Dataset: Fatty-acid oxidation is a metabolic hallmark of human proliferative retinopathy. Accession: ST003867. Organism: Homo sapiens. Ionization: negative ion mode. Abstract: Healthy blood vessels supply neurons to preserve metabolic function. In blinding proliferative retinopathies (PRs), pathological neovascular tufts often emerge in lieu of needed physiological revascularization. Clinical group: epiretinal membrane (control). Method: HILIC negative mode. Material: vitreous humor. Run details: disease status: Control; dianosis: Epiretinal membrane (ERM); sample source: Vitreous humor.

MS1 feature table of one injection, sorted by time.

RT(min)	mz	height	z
0.34	86.000	1.2e6	-
0.34	119.017	9.1e5	-
0.34	99.020	2.0e5	-
0.35	90.986	1.8e6	-
0.35	100.934	8.9e5	-
0.35	89.024	8.9e5	-
0.35	75.009	2.0e5	-
0.36	255.233	1.2e6	1
0.36	283.264	9.2e5	1
0.36	127.001	7.0e5	-
0.36	116.929	2.3e5	-
0.36	134.973	2.2e5	-
0.36	119.017	1.3e6	-
0.36	109.996	5.3e5	-
0.36	247.062	2.6e5	-
0.36	194.940	2.0e5	-
0.36	274.060	3.5e5	-
0.36	208.935	2.2e5	-
0.37	96.009	2.4e5	-
0.37	127.001	6.7e5	-
0.37	214.079	4.1e5	-
0.37	117.001	1.6e5	-
0.38	89.024	1.4e6	-
0.38	130.944	5.5e5	-
0.38	176.984	7.7e5	-
0.38	141.001	2.3e5	-
0.38	114.936	1.8e5	-
0.39	148.989	2.5e5	-
0.40	169.963	2.6e5	-
0.40	110.993	3.5e5	-
0.40	233.047	3.0e5	-
0.40	116.072	1.9e5	-
0.40	212.095	1.7e5	-
0.41	100.934	1.5e6	-
0.41	175.035	3.5e5	-
0.41	214.082	5.7e5	-
0.41	105.019	1.9e5	-
0.42	246.940	7.7e5	-
0.42	124.012	1.8e5	-
0.42	127.001	7.4e5	1
0.42	141.001	1.9e5	-
0.44	138.020	1.5e5	-
0.44	212.084	9.8e5	-
0.44	190.999	1.9e5	-
0.45	89.024	1.6e6	-
0.45	77.970	1.7e5	-
0.45	100.934	1.4e6	-
0.47	89.024	1.6e6	-
0.47	212.062	4.3e5	-
0.47	175.036	3.3e5	-
0.48	233.924	1.7e5	-
0.48	232.925	8.9e5	-
0.48	99.006	4.3e5	-
0.48	138.020	1.6e5	-
0.49	89.024	1.6e6	-
0.49	155.947	4.1e5	-
0.50	242.176	1.5e5	-
0.51	175.036	3.8e5	-
0.51	182.979	2.7e5	-
0.51	157.016	2.0e5	-
0.51	207.060	1.6e5	-
0.51	100.934	1.4e6	-
0.51	225.080	2.9e5	-
0.51	257.070	2.8e5	-
0.51	253.021	1.4e6	-
0.51	212.092	2.1e5	-
0.52	188.978	2.1e5	-
0.52	90.986	1.8e6	-
0.53	141.001	2.4e5	-
0.54	286.047	1.9e5	-
0.55	127.001	7.4e5	-
0.55	209.074	2.5e5	-
0.55	142.020	5.9e5	-
0.55	365.110	3.4e5	-
0.55	205.160	3.4e5	-
0.56	175.036	3.0e5	-
0.57	90.986	1.7e6	-
0.57	89.024	1.6e6	-
0.58	127.001	8.1e5	-
0.58	175.036	3.6e5	-
0.58	312.987	2.1e5	-
0.59	199.171	1.6e5	-
0.59	100.934	1.4e6	-
0.59	110.993	3.1e5	-
0.60	397.136	2.1e5	-
0.61	119.017	1.1e6	-
0.63	90.986	1.7e6	-
0.64	100.934	1.4e6	-
0.64	212.061	3.3e5	-
0.64	112.986	1.6e5	-
0.65	212.095	1.6e5	-
0.66	142.020	6.1e5	-
0.66	175.035	4.0e5	-
0.66	141.001	1.9e5	-
0.67	100.934	1.4e6	-
0.67	188.971	8.4e5	-
0.67	287.044	1.9e5	-
0.68	119.017	1.1e6	-
0.68	89.024	1.7e6	-
0.68	110.993	2.9e5	-
0.68	171.139	1.8e5	-
0.69	86.000	4.7e5	-
0.69	254.961	3.1e5	-
0.70	127.001	7.6e5	-
0.72	96.977	1.5e5	-
0.73	257.046	4.6e5	-
0.73	90.986	1.8e6	-
0.73	212.067	9.4e5	-
0.74	119.017	1.1e6	-
0.74	299.063	8.8e5	-
0.74	198.966	2.8e5	-
0.74	141.001	2.3e5	-
0.75	89.024	1.7e6	-
0.75	90.986	1.9e6	-
0.76	110.993	3.2e5	-
0.76	156.944	2.8e5	-
0.77	90.986	1.7e6	-
0.77	89.024	1.6e6	-
0.77	215.005	2.9e5	-
0.78	119.017	1.2e6	-
0.78	90.986	1.7e6	-
0.78	221.085	2.0e5	-
0.79	127.001	7.2e5	-
0.80	100.934	1.5e6	-
0.80	202.986	2.7e5	-
0.80	330.998	2.5e5	-
0.80	201.989	4.2e5	-
0.81	100.934	1.4e6	-
0.83	175.036	3.7e5	-
0.83	212.092	2.1e5	-
0.83	187.977	1.7e5	-
0.83	211.010	2.6e5	-
0.84	170.960	1.9e5	-
0.85	212.086	9.2e5	-
0.85	146.966	4.8e5	-
0.85	141.001	2.3e5	-
0.85	132.996	1.6e5	-
0.87	187.973	1.2e6	-
0.87	100.934	1.6e6	-
0.87	127.001	7.0e5	-
0.87	260.956	2.7e5	-
0.87	119.017	1.2e6	-
0.87	345.014	3.4e5	-
0.88	127.001	6.8e5	-
0.88	212.058	2.0e5	-
0.90	123.012	1.9e6	-
0.91	141.001	1.8e5	-
0.91	196.994	3.3e5	-
0.92	119.017	1.1e6	1
0.92	212.066	1.0e6	-
0.93	148.989	2.2e5	-
0.94	163.113	2.7e5	-
0.94	90.986	1.8e6	-
0.94	695.316	5.2e5	1
0.96	141.001	1.9e5	-
0.96	207.059	1.5e5	-
0.97	127.001	7.3e5	1
0.97	100.934	1.5e6	-
0.98	157.124	1.3e6	-
0.98	242.176	9.5e5	1
0.99	313.079	3.0e5	-
0.99	91.022	2.0e5	-
0.99	141.001	1.7e5	-
0.99	186.114	3.5e5	-
0.99	214.079	3.4e5	-
0.99	417.323	2.4e5	-
0.99	396.349	1.9e5	1
0.99	176.976	1.9e5	-
0.99	367.213	1.9e5	-
0.99	336.328	1.6e5	-
1.00	239.060	1.3e6	-
1.00	241.057	1.6e5	-
1.00	389.291	2.2e5	1
1.01	100.934	1.2e6	-
1.01	297.047	2.9e5	-
1.01	240.059	1.5e5	-
1.01	141.001	1.8e5	-
1.01	209.074	2.5e5	-
1.01	289.073	1.7e5	-
1.02	175.035	4.5e5	-
1.02	89.024	1.6e6	-
1.03	90.986	1.8e6	-
1.03	299.117	6.4e5	-
1.03	205.054	3.0e5	-
1.03	157.033	2.9e5	-
1.03	111.045	2.1e5	-
1.03	309.171	1.8e5	-
1.03	113.061	4.5e5	-
1.03	267.091	2.3e5	-
1.03	387.203	2.2e5	-
1.03	202.055	2.2e5	-
1.03	492.286	1.9e5	-
1.04	511.350	4.3e5	1
1.04	317.161	2.9e5	1
1.04	253.108	2.0e5	-
1.04	357.192	1.7e5	-
1.04	514.325	9.1e5	1
1.04	527.345	8.7e5	1
1.04	407.281	3.9e5	1
1.04	211.065	3.3e5	-
1.04	383.120	2.9e5	-
1.04	494.302	2.7e5	-
1.04	331.140	2.5e5	-
1.04	97.066	2.4e5	-
1.04	301.130	2.1e5	-
1.04	334.144	1.8e5	-
1.04	195.103	1.5e5	-
1.05	208.069	8.2e5	-
1.05	99.045	7.3e5	-
1.05	223.028	5.7e5	-
1.05	351.094	5.2e5	1
1.05	416.270	4.7e5	-
1.05	87.009	4.5e5	-
1.05	185.082	4.2e5	-
1.05	192.070	3.0e5	-
1.05	315.145	2.3e5	-
1.05	414.255	2.2e5	-
1.05	291.102	2.2e5	-
1.05	459.313	1.9e5	1
1.05	139.077	1.9e5	-
1.05	373.187	1.8e5	-
1.05	129.056	1.8e5	-
1.05	299.150	1.8e5	-
1.05	313.130	1.8e5	-
1.05	267.124	1.7e5	-
1.05	475.307	1.6e5	-
1.05	327.182	1.6e5	-
1.05	285.101	1.9e6	1
1.05	271.086	1.1e6	-
1.05	267.036	1.0e6	-
1.05	142.020	7.3e5	-
1.05	487.306	6.4e5	1
1.05	433.297	6.1e5	1
1.05	165.041	3.9e5	-
1.05	217.003	3.7e5	-
1.05	241.108	3.2e5	-
1.05	257.103	3.1e5	-
1.05	511.329	2.9e5	1
1.05	174.059	2.6e5	-
1.05	115.040	2.5e5	-
1.05	239.092	2.5e5	-
1.05	127.040	2.5e5	-
1.05	257.140	2.1e5	-
1.05	243.124	1.9e5	-
1.05	359.171	1.8e5	-
1.05	229.108	1.7e5	-
1.05	263.135	1.7e5	-
1.05	201.026	1.6e5	-
1.05	497.335	1.6e5	-
1.05	327.145	1.6e5	-
1.05	317.198	1.5e5	-
1.05	89.024	1.7e6	-
1.05	329.161	3.7e5	-
1.05	293.176	2.0e5	-
1.05	262.231	2.0e5	-
1.05	259.155	1.8e5	-
1.05	387.166	1.7e5	-
1.05	259.119	1.5e5	-
1.06	473.219	8.1e5	-
1.06	525.344	1.9e5	1
1.06	331.177	1.7e5	-
1.06	254.020	1.5e5	-
1.06	415.235	1.5e5	-
1.06	345.156	2.5e5	-
1.07	220.065	2.9e5	-
1.07	253.075	2.3e5	-
1.07	390.255	2.1e5	-
1.07	194.053	4.5e5	-
1.07	99.006	4.4e5	-
1.07	105.019	2.4e5	-
1.07	391.238	1.6e5	-
1.08	247.170	1.7e6	1
1.08	271.166	1.1e6	1
1.08	271.119	5.0e5	-
1.08	275.150	4.8e5	-
1.08	263.107	1.8e5	-
1.08	113.022	7.6e5	-
1.08	155.072	4.7e5	-
1.08	261.138	3.1e5	-
1.08	474.222	2.3e5	-
1.08	508.317	1.7e5	-
1.09	89.024	1.8e6	-
1.09	273.134	2.2e5	-
1.09	159.066	1.9e5	-
1.09	226.158	1.8e5	-
1.09	97.029	1.6e5	-
1.09	127.001	7.3e5	-
1.09	201.077	5.1e5	1
1.09	215.093	2.1e5	-
1.10	333.156	2.1e5	-
1.10	129.061	8.5e5	-
1.11	445.200	1.6e5	-
1.11	129.019	1.6e5	-
1.11	100.934	1.3e6	-
1.11	212.061	3.0e5	-
1.12	450.176	1.7e6	1
1.12	339.233	1.3e6	1
1.12	158.912	2.7e5	-
1.12	421.204	2.1e5	-
1.12	71.014	1.6e5	-
1.12	231.088	1.6e5	-
1.12	361.182	1.6e6	-
1.12	451.214	1.0e6	-
1.12	211.084	2.4e5	-
1.12	89.024	1.9e6	-
1.12	437.199	2.2e5	-
1.12	130.087	2.0e5	-
1.12	212.092	2.0e5	-
1.12	174.962	1.7e5	-
1.12	286.106	1.5e5	-
1.13	217.108	4.6e5	-
1.13	175.037	3.3e5	-
1.13	289.130	1.6e5	-
1.13	145.014	9.4e5	-
1.13	362.186	3.4e5	-
1.14	287.114	3.2e5	-
1.14	129.019	3.1e5	-
1.14	452.217	3.1e5	-
1.14	391.194	1.6e5	-
1.15	155.002	5.2e5	-
1.16	100.934	1.5e6	-
1.16	173.958	9.7e5	-
1.16	129.019	6.0e5	-
1.16	454.189	2.8e5	-
1.16	312.988	1.5e5	-
1.17	213.075	4.3e5	-
1.17	232.979	3.1e5	-
1.17	297.135	1.5e5	-
1.17	181.010	1.6e5	-
1.19	83.014	1.6e5	-
1.19	146.025	1.9e5	-
1.20	174.955	6.4e5	-
1.20	175.025	2.2e5	-
1.20	175.061	2.1e5	-
1.20	162.056	1.8e5	-
1.20	129.019	1.4e6	-
1.20	71.014	3.2e5	-
1.21	100.934	1.7e6	-
1.21	115.004	4.7e5	-
1.22	148.041	4.1e5	-
1.22	96.977	2.0e5	-
1.23	83.014	2.6e5	-
1.23	133.051	2.2e5	-
1.23	151.051	1.8e6	1
1.24	100.934	1.7e6	-
1.24	71.014	4.7e5	-
1.24	309.171	1.6e5	-
1.25	115.004	4.8e5	-
1.25	454.161	1.6e5	-
1.25	212.092	1.5e5	-
1.25	119.017	1.3e6	-
1.25	110.993	5.5e5	-
1.25	115.921	2.8e5	-
1.25	78.967	2.3e5	-
1.25	110.000	2.1e5	-
1.26	95.980	3.4e5	-
1.26	453.157	5.1e5	-
1.26	261.057	2.6e5	-
1.26	142.999	1.7e5	-
1.27	100.934	1.8e6	-
1.27	130.064	8.9e5	-
1.27	173.009	3.9e5	-
1.27	175.036	3.3e5	-
1.27	109.996	8.3e5	-
1.27	181.054	2.0e5	-
1.27	148.989	1.7e5	-
1.27	101.024	1.0e6	-
1.27	115.004	4.5e5	-
1.27	175.037	3.2e5	-
1.27	197.068	2.7e5	-
1.27	149.082	2.0e5	-
1.27	141.001	1.8e5	-
1.27	132.996	1.8e5	-
1.28	205.036	1.8e6	1
1.28	207.087	3.7e5	-
1.28	249.038	3.5e5	-
1.28	83.014	3.3e5	-
1.28	169.018	2.9e5	-
1.28	84.009	2.0e5	-
1.28	99.009	8.6e5	-
1.28	117.019	1.9e5	-
1.28	146.018	1.9e5	-
1.29	71.014	6.0e5	-
1.29	121.051	8.9e5	-
1.30	75.009	1.2e6	-
1.30	202.072	2.1e5	-
1.30	221.085	1.9e5	-
1.30	247.041	7.5e5	-
1.30	110.993	6.4e5	-
1.30	111.009	5.3e5	-
1.30	83.014	3.3e5	-
1.30	163.007	2.6e5	-
1.31	78.967	2.0e5	-
1.31	124.012	1.9e5	-
1.31	163.054	1.5e5	-
1.31	119.017	1.2e6	-
1.31	77.970	2.5e5	-
1.31	96.977	2.1e5	-
1.31	91.985	2.0e5	-
1.32	221.067	2.8e5	-
